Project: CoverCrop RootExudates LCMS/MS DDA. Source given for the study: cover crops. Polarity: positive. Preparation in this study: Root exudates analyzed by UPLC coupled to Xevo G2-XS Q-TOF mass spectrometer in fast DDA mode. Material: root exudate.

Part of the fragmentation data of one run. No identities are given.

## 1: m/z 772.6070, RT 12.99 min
mass,Height
89.0582,33
117.0911,17
117.1053,13
133.0851,59
133.0933,23
177.1108,19
221.1365,16
311.2214,19
341.3299,15
341.3600,22
353.2259,12
385.3754,11
386.3647,9
397.2409,10
503.3176,11
623.5201,18
737.4678,10
755.5775,72
755.6159,33
756.5820,22
756.6045,16
772.6157,100

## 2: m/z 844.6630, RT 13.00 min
mass,Height
113.1357,4
133.0827,4
177.1123,10
251.1223,5
265.1745,8
305.0996,5
307.1934,6
311.2056,4
341.3390,4
455.8422,8
484.2324,4
509.3012,4
540.3974,8
545.7350,7
547.3444,7
564.3135,15
718.8156,4
777.5648,14
795.0470,4
800.6016,5
844.6510,28
844.6735,100

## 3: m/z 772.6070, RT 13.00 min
mass,Height
83.0852,6
89.0597,8
89.0675,12
133.0829,9
133.0887,21
134.0955,6
177.1064,5
177.1131,17
219.1243,5
221.1389,7
253.2885,5
265.1695,10
341.3520,7
353.2168,6
385.3835,6
441.2693,5
503.3061,9
755.5676,8
755.5870,30
755.6110,16
756.5916,27
772.6133,100

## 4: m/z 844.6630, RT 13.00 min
mass,Height
87.0478,22
99.0775,24
155.1806,19
247.1011,42
267.1716,41
334.2144,19
365.2484,26
373.0682,22
385.3740,22
440.0083,24
474.4251,32
509.3674,23
566.7663,22
580.9785,26
640.7477,22
733.5096,26
777.0256,27
777.5637,20
787.2032,29
792.1801,20
799.6097,100
800.6120,49

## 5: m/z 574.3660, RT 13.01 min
mass,Height
212.0726,87
257.1378,58
261.2089,58
273.1404,58
353.7472,68
362.2326,58
390.3316,100
431.1281,74
435.2322,64
478.4410,68
511.4191,64
517.2228,58
564.6202,61

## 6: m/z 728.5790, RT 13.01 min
mass,Height
87.0436,12
89.0601,13
97.1008,8
117.0924,15
133.0878,100
155.1802,11
175.0995,9
177.1154,33
221.1357,18
265.1706,10
341.3387,47
341.3551,19
341.7213,8
342.3470,21
385.3697,13
459.2822,13
459.2950,32
670.9783,11
689.3895,9
711.5322,13
711.5624,28
712.5628,52

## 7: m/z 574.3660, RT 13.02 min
mass,Height
131.0890,48
137.0568,46
221.1809,43
268.1698,100
289.0143,43
292.9546,52
321.1657,39
438.9097,56
462.0348,46
482.4041,56
489.0292,52
489.3322,63
514.4301,41
514.7781,41
515.0325,43
519.3032,39
529.3927,48
539.5612,41

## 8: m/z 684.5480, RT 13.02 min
mass,Height
71.0851,6
89.0613,33
99.1205,15
117.0892,11
133.0868,100
155.1894,7
177.1209,27
178.1258,11
221.1425,21
341.3417,9
385.3545,10
386.3594,7
399.1360,7
415.2548,19
415.2740,19
416.2568,12
434.3654,9
474.4474,7
667.5266,29
667.5607,13
668.5343,24
668.7028,12

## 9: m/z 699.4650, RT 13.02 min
mass,Height
217.1208,27
226.8657,39
229.0856,37
299.1005,43
309.2218,28
403.1025,66
404.1035,27
419.2985,49
421.2711,40
425.1889,33
495.2726,42
567.4833,33
618.9696,100
655.3832,30
659.1414,34
669.3981,39
671.4613,49
682.3358,27
686.7375,28

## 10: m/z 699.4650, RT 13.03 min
mass,Height
57.0673,49
117.0868,51
124.0714,68
157.1043,68
175.1379,89
178.0996,54
232.1215,49
233.1742,49
295.1389,100
391.2034,59
400.2669,70
403.1035,95
418.2736,51
558.1723,76
569.9905,57
614.3055,86
626.3797,54
633.5872,57
653.4479,51
654.4351,81
659.4880,54
680.8959,65

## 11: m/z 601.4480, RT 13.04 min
mass,Height
105.0668,29
241.1307,32
247.1069,32
370.0971,39
394.4430,34
429.0828,37
482.3864,32
484.9385,32
496.3269,31
519.0167,100
526.3892,29
529.2321,53
535.2996,45
537.4353,35
574.6700,31
584.5187,32
591.0134,44

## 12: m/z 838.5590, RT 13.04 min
mass,Height
132.8979,31
504.9370,42
659.0685,42
661.4122,47
699.4695,31
726.4338,31
796.5650,100

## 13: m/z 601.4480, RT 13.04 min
mass,Height
81.0723,47
183.1001,56
189.0150,49
345.0419,63
345.1395,60
392.0762,44
444.1191,44
459.9214,100
497.4214,44
509.4294,47
542.3893,49
560.3199,53
576.2636,67
583.7575,100
584.3119,42

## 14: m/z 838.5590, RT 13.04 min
mass,Height
108.0844,2
281.1858,2
292.2206,4
497.3383,4
552.5145,4
623.1877,2
624.4295,2
639.9512,3
667.4990,2
680.4701,2
691.6849,3
698.9607,2
707.5016,2
720.4854,3
797.5075,2
821.4695,3
838.5627,100

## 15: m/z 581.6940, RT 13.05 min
mass,Height
98.1026,19
133.0869,16
252.1931,20
282.9525,20
303.1786,16
371.2376,16
372.2166,21
396.2425,15
400.3541,27
473.3679,16
515.2734,15
554.3412,16
555.3520,31
564.3587,16
581.7003,100

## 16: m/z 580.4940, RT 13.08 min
mass,Height
89.0583,48
111.1171,54
133.0914,50
194.1206,40
253.0106,46
287.7295,48
290.2044,37
305.0469,37
353.2264,73
373.0531,90
385.3761,63
418.2646,42
419.2493,48
497.2456,100
521.1747,48
535.4626,37
537.3865,42
543.4433,67
551.8546,58
554.3244,63
565.3080,92

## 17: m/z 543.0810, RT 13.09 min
mass,Height
89.0616,97
166.0909,65
233.1868,58
237.0617,81
251.1710,65
259.0573,58
269.1600,100
275.1086,84
279.1654,71
318.2452,61
351.2657,58
383.8080,90
417.3266,65
432.3571,65
486.7110,61
502.9814,58

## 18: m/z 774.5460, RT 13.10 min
mass,Height
87.0446,5
98.1022,4
173.1178,4
185.1589,7
267.0306,5
331.2090,4
451.0736,4
545.3532,5
575.4664,4
601.5615,9
603.4374,4
605.1979,4
614.3506,5
632.3655,4
645.3996,5
715.4812,4
736.4311,5
739.3328,5
739.7186,4
774.5421,100

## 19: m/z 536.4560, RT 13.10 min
mass,Height
115.0783,44
151.0972,29
239.1418,43
241.1037,29
246.0823,37
249.0592,26
251.0603,44
254.1217,26
282.2836,28
337.1847,49
338.2143,32
384.2268,100
393.2642,34
418.2250,26
437.7492,31
481.7043,28
491.3031,34
491.3515,26
497.6833,31
501.4543,28
518.5195,29

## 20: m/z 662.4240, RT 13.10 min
mass,Height
103.0722,53
244.8067,50
263.1425,81
273.1416,64
309.3520,56
335.0778,50
366.7350,50
375.1933,100
380.1776,50
439.1958,64
459.2976,67
514.5809,56
541.1058,56
551.3285,50
573.4209,75
577.3463,72
577.3755,64
621.9954,61
638.3998,53

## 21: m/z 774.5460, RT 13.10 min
mass,Height
140.0680,5
159.1425,6
243.1671,10
311.2093,11
365.0847,14
402.0556,6
427.1916,5
431.4132,12
454.9290,10
521.4595,5
562.6777,10
569.2030,9
601.5040,6
641.4072,8
674.4206,21
689.4298,7
714.0917,5
734.4224,7
757.6467,5
774.5524,100

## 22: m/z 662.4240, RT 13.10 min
mass,Height
131.0746,85
135.0057,49
152.0998,49
211.0786,51
309.0654,58
335.2220,73
383.1915,44
391.2407,44
517.3857,51
541.6669,44
551.3206,46
571.0341,100
586.3081,58
603.4274,44
607.3915,71
616.4323,61
645.3540,44
645.3784,83
645.4407,44
653.4564,51

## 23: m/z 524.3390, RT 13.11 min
mass,Height
135.0478,100
135.1147,34
303.1816,59
317.2340,45
324.3292,36
355.2572,51
369.1257,38
378.3274,36
407.2244,81
408.0584,47
409.3327,72
416.2531,38
437.1629,51
443.3913,51
467.2129,47

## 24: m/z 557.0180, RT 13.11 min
mass,Height
217.2007,51
220.1333,62
259.1353,49
279.0977,100
331.2356,82
351.0995,46
475.9390,51
484.3868,62
512.8009,54
517.4393,97

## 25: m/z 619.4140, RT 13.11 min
mass,Height
60.0475,6
83.0833,8
95.0894,7
117.0771,8
139.9192,7
265.1121,6
278.1736,8
282.1391,8
285.1772,6
333.2052,6
334.9784,7
335.2263,7
362.2183,6
379.3997,7
385.2958,6
392.1092,8
408.2221,11
421.2987,8
560.3937,7
573.3928,9
592.3926,6
619.4069,100

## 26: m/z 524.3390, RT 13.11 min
mass,Height
89.0589,55
116.1087,58
174.1322,68
238.1560,100
245.1382,97
247.1820,100
283.1711,55
284.0291,50
287.3212,61
294.1681,47
347.9919,68
348.2719,61
423.3177,53
445.8015,53
484.3350,50
504.7839,84

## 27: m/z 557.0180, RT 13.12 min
mass,Height
134.0915,95
169.0702,51
177.1150,67
179.1419,46
210.1856,46
240.1733,49
247.1706,42
265.1960,100
281.1917,60
282.1888,86
287.1992,51
371.2220,88
405.9137,44
512.3902,53
514.2522,42
518.2249,53
540.3056,58

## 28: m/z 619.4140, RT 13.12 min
mass,Height
136.0790,45
148.0771,56
175.1377,44
176.0328,38
185.1247,36
227.0231,33
236.1573,45
245.1504,91
261.1565,44
293.1840,55
393.7702,53
401.1065,33
435.4123,42
450.2513,38
458.2704,33
505.2569,100
534.9987,51
551.3267,49
552.7785,38

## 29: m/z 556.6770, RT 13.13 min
mass,Height
89.0563,41
89.0631,52
107.9638,39
133.0831,80
157.1100,39
185.1137,48
190.9659,43
273.2341,100
279.0998,52
283.1860,39
327.0666,39
345.3105,41
371.2147,43
389.1257,39
434.1977,41
455.2527,83
458.2858,43
484.1577,83
505.3456,39
516.2737,41

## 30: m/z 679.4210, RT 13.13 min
mass,Height
222.9090,57
227.1917,51
367.1945,71
421.1772,100
425.3092,51
453.1546,57
555.0353,54
645.9227,66
662.4761,69
663.4771,51
